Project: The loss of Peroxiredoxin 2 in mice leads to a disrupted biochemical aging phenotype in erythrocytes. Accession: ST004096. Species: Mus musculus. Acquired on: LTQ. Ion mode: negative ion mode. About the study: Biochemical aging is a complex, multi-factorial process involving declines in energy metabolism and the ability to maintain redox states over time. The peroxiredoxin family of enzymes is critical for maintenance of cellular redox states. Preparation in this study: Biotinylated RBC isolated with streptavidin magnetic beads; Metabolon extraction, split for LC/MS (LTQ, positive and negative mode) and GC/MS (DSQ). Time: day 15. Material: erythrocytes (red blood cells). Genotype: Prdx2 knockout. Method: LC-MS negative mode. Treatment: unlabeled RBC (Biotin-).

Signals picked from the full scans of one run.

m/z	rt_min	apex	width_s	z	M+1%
439.2	2.15	6.9e3	4	1	28
939.8	2.15	5.6e3	2	1	26
834.6	2.15	2.8e3	2	-	-
320.7	2.15	2.7e3	3	1	18
225.2	2.15	2.6e3	4	-	-
246.3	2.15	2.0e3	6	-	-
331.4	2.15	1.9e3	3	-	-
244.2	2.15	1.9e3	2	-	-
329.6	2.15	1.2e3	8	-	-
479.1	2.15	1.1e3	2	1	47
253.3	2.16	1.0e4	3	-	-
269.4	2.16	9.8e3	3	1	22
206.4	2.16	8.2e3	4	-	-
267.3	2.16	2.4e3	3	-	-
252.3	2.16	2.3e3	3	-	-
478.3	2.16	2.1e3	4	-	-
477.3	2.16	1.8e3	3	-	-
646.8	2.16	1.8e3	5	-	-
240.2	2.16	1.5e3	3	-	-
309.0	2.16	1.1e3	4	-	-
339.1	2.17	8.3e3	2	-	-
374.8	2.17	1.2e3	5	-	-
203.1	2.17	4.1e3	3	-	-
438.2	2.17	1.8e3	2	-	-
268.2	2.18	1.0e3	1	-	-
293.1	2.19	1.2e3	6	-	-
160.2	2.20	1.7e3	5	-	-
274.8	2.21	1.1e3	5	-	-
417.3	2.23	3.6e3	2	1	42
381.1	2.23	1.5e3	3	1	39
156.2	2.23	1.2e3	5	-	-
192.1	2.24	8.5e3	2	-	-
291.4	2.24	1.5e3	4	-	-
784.2	2.25	4.4e3	2	1	26
204.3	2.25	1.7e3	3	-	-
191.1	2.26	3.9e3	2	-	-
242.3	2.26	1.5e3	6	-	-
272.8	2.26	1.1e3	2	-	-
244.3	2.27	1.5e3	5	-	-
266.4	2.27	1.1e3	6	-	-
529.4	2.29	1.7e3	4	-	-
328.2	2.29	1.1e3	8	-	-
313.0	2.30	1.3e3	4	-	-
306.2	2.30	1.0e3	7	-	-
417.3	2.30	2.9e3	2	1	39
301.1	2.31	1.2e3	12	-	-
428.1	2.31	1.1e3	3	-	-
156.5	2.32	1.9e3	3	-	-
328.7	2.32	1.3e3	17	-	-
258.7	2.33	1.3e3	9	-	-
391.1	2.34	5.4e3	2	1	26
280.5	2.36	1.7e3	23	-	-
218.2	2.36	1.2e3	13	-	-
383.2	2.37	6.8e3	2	1	23
300.6	2.37	1.1e3	3	-	-
237.1	2.38	1.7e3	2	-	-
350.5	2.38	1.2e3	3	-	-
312.7	2.38	1.1e3	11	-	-
463.8	2.38	1.1e3	2	-	-
484.9	2.39	1.2e3	5	1	43
266.9	2.40	1.6e3	11	-	-
251.1	2.42	1.8e3	12	-	-
299.2	2.42	1.1e3	6	-	-
328.1	2.42	1.1e3	6	-	-
573.3	2.43	1.3e3	3	-	-
273.0	2.43	1.2e3	12	-	-
265.2	2.43	1.1e3	6	-	-
210.1	2.44	2.4e3	2	-	-
280.3	2.44	1.5e3	7	-	-
238.1	2.45	2.7e3	2	-	-
206.2	2.45	2.4e3	3	-	-
156.3	2.46	1.9e3	11	-	-
417.3	2.47	3.5e3	3	1	36
250.2	2.49	1.7e3	10	-	-
272.1	2.50	2.4e3	4	-	-
372.9	2.50	1.1e3	7	-	-
126.2	2.50	1.1e4	2	-	-
315.7	2.50	1.2e3	5	-	-
356.3	2.50	1.1e3	4	-	-
144.3	2.51	4.2e3	7	-	-
327.0	2.51	1.4e3	6	-	-
228.3	2.52	3.4e3	4	-	-
266.5	2.53	1.3e3	8	-	-
427.3	2.53	7.0e3	2	1	19
286.5	2.54	1.3e3	13	-	-
320.5	2.54	1.3e3	5	-	-
216.2	2.54	1.1e3	14	-	-
617.4	2.55	1.3e3	2	1	36
268.6	2.56	1.1e3	8	-	-
373.3	2.56	1.1e3	5	-	-
350.6	2.58	1.3e3	18	-	-
296.5	2.58	1.1e3	8	-	-
328.8	2.60	1.4e3	7	-	-
264.3	2.60	1.3e3	4	-	-
357.1	2.60	2.7e3	2	-	-
248.0	2.60	1.1e3	4	-	-
363.6	2.60	1.1e3	2	-	-
174.1	2.61	1.3e3	20	-	-
218.4	2.62	1.2e3	5	-	-
170.2	2.63	2.5e3	3	-	-
502.3	2.63	1.3e3	2	-	-
222.3	2.63	1.2e3	11	-	-
372.4	2.63	1.2e3	5	-	-
224.1	2.63	1.1e3	4	-	-
240.1	2.63	1.6e3	4	-	-
328.1	2.63	1.1e3	6	-	-
389.1	2.64	3.6e3	2	1	25
194.2	2.66	2.1e3	3	-	-
250.3	2.66	1.9e3	4	-	-
266.9	2.66	1.8e3	7	-	-
287.1	2.66	1.6e3	4	-	-
286.6	2.67	3.7e3	3	-	-
225.1	2.67	2.6e3	3	-	-
160.2	2.67	1.9e3	3	-	-
312.5	2.68	2.0e3	9	-	-
226.3	2.68	1.7e3	4	-	-
308.5	2.68	1.0e3	2	-	-
328.5	2.69	1.5e3	2	-	-
471.3	2.69	6.8e3	3	1	34
417.3	2.69	2.1e3	6	-	-
156.2	2.69	1.3e3	5	-	-
418.4	2.69	1.3e3	6	-	-
435.1	2.69	1.1e3	3	-	-
187.0	2.72	6.1e3	2	-	-
324.7	2.73	1.2e3	3	-	-
280.4	2.73	1.6e3	4	-	-
461.3	2.73	1.1e3	3	-	-
460.1	2.74	1.8e3	4	-	-
300.3	2.74	1.4e3	3	-	-
265.0	2.74	1.0e3	6	-	-
443.7	2.75	1.1e3	6	-	-
203.1	2.76	3.4e3	6	-	-
238.1	2.76	2.7e3	2	-	-
265.3	2.76	1.1e3	3	-	-
441.7	2.76	1.0e3	2	-	-
417.9	2.76	1.2e3	3	-	-
312.3	2.77	1.5e3	6	-	-
160.4	2.78	1.8e3	11	-	-
334.5	2.79	2.2e3	16	1	33
228.2	2.79	3.0e3	15	-	-
440.3	2.79	1.2e3	9	-	-
412.6	2.79	1.1e3	1	1	43
191.1	2.80	3.7e3	3	-	-
242.6	2.80	1.8e3	3	-	-
258.4	2.80	1.2e3	6	-	-
374.2	2.80	1.2e3	5	-	-
329.9	2.80	1.1e3	10	-	-
228.9	2.81	7.5e3	34	-	-
312.7	2.81	2.0e3	3	1	33
252.7	2.81	1.8e3	4	-	-
440.6	2.81	1.2e3	16	-	-
501.4	2.82	1.3e3	2	-	-
515.3	2.82	9.7e3	2	1	16
413.2	2.82	4.1e3	2	1	33
435.2	2.82	1.6e3	3	-	-
286.5	2.82	1.1e3	8	-	-
250.7	2.83	3.6e3	26	-	-
456.6	2.83	1.2e3	3	-	-
268.6	2.83	1.1e3	6	-	-
266.5	2.84	2.0e3	5	-	-
272.7	2.84	1.2e3	4	-	-
328.5	2.85	1.4e3	6	-	-
350.5	2.86	1.1e3	11	-	-
334.1	2.86	1.0e3	4	-	-
365.5	2.87	1.8e3	3	-	-
573.9	2.88	1.2e3	1	-	-
639.7	2.88	2.3e3	3	-	-
298.3	2.88	1.7e3	5	-	-
217.1	2.88	1.7e3	6	-	-
299.2	2.88	1.7e3	3	-	-
272.2	2.88	1.1e3	3	-	-
294.1	2.88	1.1e3	5	-	-
215.2	2.89	4.2e3	2	-	-
212.2	2.89	3.7e3	8	-	-
223.0	2.89	3.4e3	5	-	-
494.6	2.89	2.6e3	2	-	-
440.3	2.89	2.3e3	1	-	-
257.2	2.89	2.3e3	7	-	-
295.3	2.89	2.2e3	7	-	-
325.2	2.89	2.2e3	2	-	-
820.7	2.89	2.0e3	3	1	35
301.1	2.89	1.9e3	3	-	-
474.2	2.89	1.8e3	2	-	-
267.2	2.89	1.8e3	5	-	-
385.0	2.89	1.8e3	5	-	-
333.4	2.89	1.5e3	5	-	-
338.2	2.89	1.2e3	4	-	-
234.0	2.90	1.3e4	2	1	25
236.0	2.90	8.1e3	3	-	-
421.1	2.90	7.7e3	4	1	43
285.0	2.90	4.0e3	3	-	-
618.2	2.90	2.6e3	3	-	-
120.3	2.90	2.5e3	6	-	-
321.6	2.90	2.4e3	3	-	-
437.0	2.90	2.4e3	2	1	25
819.1	2.90	2.4e3	3	-	-
842.7	2.90	2.1e3	1	-	-
222.3	2.90	2.1e3	7	-	-
216.2	2.90	1.9e3	2	-	-
640.2	2.90	1.8e3	2	-	-
